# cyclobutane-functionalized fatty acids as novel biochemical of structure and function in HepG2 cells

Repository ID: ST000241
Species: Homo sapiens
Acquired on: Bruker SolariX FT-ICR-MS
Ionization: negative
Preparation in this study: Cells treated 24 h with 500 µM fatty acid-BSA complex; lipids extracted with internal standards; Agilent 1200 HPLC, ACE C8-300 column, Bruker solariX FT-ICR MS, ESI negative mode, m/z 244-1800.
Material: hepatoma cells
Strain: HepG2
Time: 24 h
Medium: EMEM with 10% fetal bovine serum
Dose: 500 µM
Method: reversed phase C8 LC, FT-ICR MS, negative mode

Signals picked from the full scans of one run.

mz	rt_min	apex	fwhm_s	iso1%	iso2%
981.098	27.10	1.3e5	4	-	-
738.492	27.10	9.5e4	10	-	-
818.571	27.12	1.4e5	14	-	-
777.509	27.12	1.2e5	9	-	-
1553.055	27.13	1.4e5	9	-	-
766.549	27.15	1.1e5	4	-	-
842.650	27.16	1.2e5	4	-	-
832.531	27.18	1.0e5	13	-	-
384.774	27.18	7.0e4	11	-	-
856.562	27.21	1.5e5	31	-	-
1552.053	27.22	1.3e5	21	-	-
776.554	27.22	1.1e5	7	-	-
858.656	27.24	1.1e5	18	-	-
1499.013	27.25	1.4e5	18	-	-
804.542	27.25	1.4e5	12	-	-
834.505	27.25	1.3e5	16	-	-
831.552	27.30	1.4e5	21	-	-
844.585	27.30	1.2e5	11	-	-
777.510	27.31	1.3e5	22	-	-
701.517	27.31	1.2e5	16	-	-
259.193	27.33	7.0e4	18	-	-
807.574	27.34	1.0e5	18	-	-
768.593	27.37	1.3e5	7	-	-
285.548	27.37	8.6e4	82	-	-
1530.067	27.39	1.4e5	6	-	-
743.494	27.40	1.5e5	22	-	-
845.653	27.42	1.1e5	35	-	-
726.528	27.43	9.8e4	19	-	-
856.665	27.46	1.5e5	10	79	-
1584.038	27.46	1.3e5	7	-	-
811.510	27.48	1.2e5	7	-	-
981.098	27.48	1.1e5	4	-	-
832.533	27.49	1.1e5	22	-	-
1446.046	27.51	1.1e5	10	-	-
786.509	27.51	9.1e4	4	-	-
504.405	27.51	7.0e4	14	-	-
153.719	27.52	1.2e5	36	-	-
371.265	27.52	1.2e5	20	-	-
818.571	27.52	1.1e5	9	-	-
153.920	27.52	7.3e4	12	-	-
769.491	27.54	1.2e5	16	-	-
768.602	27.54	1.1e5	7	-	-
833.579	27.54	9.6e4	16	-	-
512.744	27.55	1.0e5	13	109	-
856.607	27.55	8.9e4	6	-	-
256.197	27.55	8.8e4	8	-	-
148.515	27.55	8.6e4	20	-	-
1542.061	27.57	1.2e5	7	-	-
844.584	27.57	1.1e5	32	-	-
742.478	27.58	1.4e5	11	-	-
256.864	27.58	1.2e5	34	-	-
878.566	27.58	9.3e4	5	-	-
738.491	27.60	1.2e5	10	-	-
831.552	27.60	1.2e5	22	-	-
1580.077	27.61	1.5e5	19	-	-
805.560	27.61	1.5e5	27	-	-
239.522	27.61	1.3e5	11	-	-
841.558	27.61	1.0e5	12	-	-
669.085	27.61	8.3e4	11	-	-
718.498	27.67	1.3e5	8	-	-
814.560	27.69	1.3e5	31	-	-
796.556	27.69	1.2e5	26	-	-
276.875	27.70	1.4e5	106	-	-
858.655	27.70	1.1e5	39	-	-
815.523	27.70	9.0e4	8	-	-
840.556	27.72	1.1e5	6	-	-
777.511	27.72	1.1e5	6	-	-
259.193	27.72	5.8e4	6	-	-
802.520	27.73	1.0e5	14	-	-
818.570	27.75	9.3e4	4	-	-
779.534	27.76	9.3e4	12	-	-
831.595	27.78	1.2e5	12	-	-
271.531	27.78	1.0e5	52	-	-
804.543	27.79	1.5e5	16	-	-
671.068	27.81	1.5e5	56	-	-
827.543	27.81	9.5e4	4	-	-
720.635	27.84	1.2e5	9	65	-
1541.061	27.84	9.9e4	9	-	-
807.576	27.84	9.2e4	14	-	-
856.606	27.87	1.2e5	12	-	-
777.510	27.88	1.1e5	8	-	-
717.512	27.88	9.8e4	5	-	-
780.536	27.90	1.2e5	7	-	-
747.530	27.91	1.2e5	7	-	-
1540.064	27.91	1.2e5	7	-	-
1517.066	27.91	9.3e4	7	-	-
1424.005	27.91	8.4e4	8	-	-
981.100	27.93	1.1e5	7	-	-
256.867	27.93	7.8e4	21	-	-
764.504	27.93	7.1e4	8	-	-
720.510	27.94	1.3e5	13	-	-
813.526	27.94	1.1e5	19	-	-
372.286	27.94	1.1e5	24	-	-
807.530	27.94	1.0e5	9	-	-
271.865	27.94	5.9e4	11	-	-
1536.043	27.96	1.1e5	9	-	-
277.210	27.96	7.3e4	57	-	-
831.552	27.97	1.1e5	13	-	-
1506.063	27.98	1.4e5	27	-	-
744.573	27.98	1.3e5	23	-	-
752.517	27.98	1.3e5	37	-	-
749.549	27.98	1.2e5	16	-	-
1421.042	27.98	1.2e5	13	-	-
782.519	28.00	1.4e5	9	-	-
744.585	28.00	9.2e4	8	-	-
250.186	28.01	7.0e4	22	-	-
359.265	28.04	1.5e5	20	53	-
143.715	28.04	1.3e5	22	-	-
1424.006	28.04	1.2e5	7	-	-
833.579	28.04	9.3e4	19	-	-
718.454	28.06	8.9e4	16	-	-
719.559	28.07	1.4e5	12	-	-
804.544	28.09	1.4e5	15	-	-
1478.039	28.09	1.4e5	17	-	-
240.191	28.09	8.8e4	25	-	-
259.193	28.09	6.1e4	18	-	-
720.513	28.10	1.5e5	6	-	-
718.466	28.10	1.1e5	24	-	-
807.574	28.10	9.8e4	11	-	-
276.188	28.10	7.8e4	10	-	-
1532.081	28.12	9.8e4	5	-	-
651.306	28.13	7.2e4	5	-	-
787.511	28.16	1.3e5	30	-	-
883.601	28.16	1.2e5	26	-	-
716.508	28.18	1.4e5	12	-	-
830.537	28.18	9.6e4	8	-	-
779.559	28.21	1.4e5	10	-	-
830.524	28.22	1.3e5	7	-	-
856.562	28.22	1.1e5	10	-	-
794.570	28.28	1.3e5	10	-	-
949.722	28.34	1.0e5	14	-	-
889.741	28.45	9.1e4	10	-	-
443.878	28.48	7.8e4	11	88	-
1001.749	28.55	1.0e5	10	-	-
756.538	28.61	6.5e4	4	-	-
828.555	28.67	1.4e5	25	-	-
882.597	28.69	1.1e5	7	-	-
742.522	28.72	1.4e5	20	-	-
933.667	28.76	1.4e5	16	-	-
276.875	28.76	6.3e4	6	-	-
768.536	28.79	1.2e5	21	66	-
397.796	28.79	7.0e4	11	-	-
857.543	28.81	9.7e4	11	-	-
795.524	28.82	1.3e5	11	-	-
993.783	28.82	1.1e5	13	-	-
751.514	28.84	1.4e5	21	-	-
397.294	28.84	1.2e5	20	-	-
750.567	28.84	8.3e4	8	-	-
1029.775	28.85	1.4e5	20	-	-
796.576	28.85	1.1e5	14	-	-
748.551	28.87	1.5e5	35	-	-
804.511	28.88	1.2e5	16	-	-
794.497	28.88	1.0e5	16	-	-
900.711	28.90	1.5e5	9	-	-
1030.780	28.93	1.3e5	13	-	-
920.522	28.94	1.3e5	9	-	-
794.500	28.96	7.2e4	7	-	-
1004.768	28.99	1.5e5	23	-	-
876.713	29.02	1.2e5	10	-	-
931.761	29.02	9.4e4	8	-	-
832.576	29.05	1.4e5	13	-	-
1006.784	29.08	1.0e5	12	-	-
815.543	29.11	8.9e4	11	-	-
966.714	29.12	7.1e4	8	-	-
749.564	29.15	1.0e5	24	-	-
965.713	29.16	1.2e5	10	-	-
772.558	29.28	7.0e4	7	-	-
994.785	29.31	1.2e5	8	-	-
329.935	29.34	7.4e4	6	-	-
969.782	29.36	9.5e4	6	-	-
326.615	29.42	1.3e5	7	69	-
996.756	29.45	1.0e5	5	-	-
327.621	29.45	7.0e4	12	-	-
327.286	29.52	1.1e5	10	-	-
318.614	29.52	1.0e5	13	-	-
797.572	29.52	7.9e4	6	-	-
347.280	29.54	9.9e4	11	72	-
1017.756	29.61	1.2e5	6	-	-
827.083	29.69	1.3e5	74	-	-
503.928	29.72	1.0e5	9	85	-
981.098	29.73	1.1e5	7	-	-
997.769	29.79	1.2e5	12	-	-
982.786	29.85	1.2e5	22	-	-
1021.810	29.87	1.5e5	12	73	-
771.537	29.97	1.3e5	32	-	-
671.068	29.97	1.2e5	39	-	-
770.580	29.97	1.1e5	27	-	-
719.526	29.97	9.4e4	4	-	-
769.540	29.97	9.0e4	11	-	-
257.201	29.99	9.1e4	36	-	-
385.294	29.99	6.0e4	7	-	-
766.520	30.05	1.1e5	6	-	-
838.536	30.05	1.0e5	9	-	-
742.522	30.08	1.3e5	29	-	-
830.591	30.08	9.8e4	6	-	-
956.772	30.14	9.7e4	8	-	-
718.523	30.15	1.2e5	35	-	-
882.598	30.18	1.2e5	6	-	-
773.561	30.20	1.2e5	28	-	-
829.557	30.27	1.1e5	14	-	-
